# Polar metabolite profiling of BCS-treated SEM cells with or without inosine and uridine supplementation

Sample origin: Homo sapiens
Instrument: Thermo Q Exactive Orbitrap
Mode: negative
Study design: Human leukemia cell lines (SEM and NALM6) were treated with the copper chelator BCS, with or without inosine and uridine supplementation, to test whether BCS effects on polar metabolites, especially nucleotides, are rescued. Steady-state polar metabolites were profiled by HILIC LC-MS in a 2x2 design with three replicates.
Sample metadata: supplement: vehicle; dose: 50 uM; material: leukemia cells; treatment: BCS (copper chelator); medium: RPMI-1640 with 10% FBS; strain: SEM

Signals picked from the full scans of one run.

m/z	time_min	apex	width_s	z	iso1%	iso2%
228.997	10.06	1.3e6	52	-	-	-
135.074	10.06	1.3e6	6	-	-	-
157.013	10.06	1.1e6	27	-	-	-
423.046	10.06	1.0e6	19	-	-	-
135.041	10.06	8.6e5	8	-	-	-
261.025	10.06	4.3e5	16	-	-	-
423.078	10.06	3.4e5	21	-	-	-
306.051	10.06	3.0e5	37	-	-	-
531.083	10.06	2.2e5	12	-	-	-
332.062	10.06	2.2e5	15	-	-	-
423.052	10.08	1.5e6	27	-	-	-
422.984	10.08	5.5e5	34	-	-	-
71.014	10.08	5.3e5	15	-	-	-
105.758	10.08	4.6e5	35	-	-	-
311.062	10.08	4.2e5	19	-	-	-
452.992	10.08	3.6e5	16	1	41	-
273.025	10.08	3.6e5	20	-	-	-
249.062	10.08	2.9e5	19	-	-	-
89.006	10.08	2.9e5	13	-	-	-
439.984	10.08	2.3e5	14	-	-	-
218.024	10.08	2.0e5	24	-	-	-
101.003	10.08	1.4e5	33	-	-	-
422.056	10.10	3.6e5	22	-	-	-
598.102	10.10	1.4e5	7	-	-	-
534.969	10.12	1.0e6	13	1	23	-
72.993	10.12	9.1e5	9	-	-	-
78.959	10.12	3.2e5	6	-	-	-
207.029	10.12	3.0e5	9	-	-	-
135.784	10.12	2.2e5	9	-	-	-
713.505	10.12	2.0e5	24	-	-	-
123.010	10.12	1.7e5	48	-	-	-
172.002	10.12	1.7e5	13	-	-	-
91.022	10.12	1.3e5	14	-	-	-
74.001	10.12	1.2e5	20	-	-	-
438.982	10.14	1.4e6	14	-	-	-
602.987	10.14	8.2e5	10	-	-	-
76.970	10.14	3.7e5	91	-	-	-
362.993	10.14	2.8e5	13	-	-	-
281.051	10.14	2.3e5	38	-	-	-
96.977	10.14	2.1e5	41	-	-	-
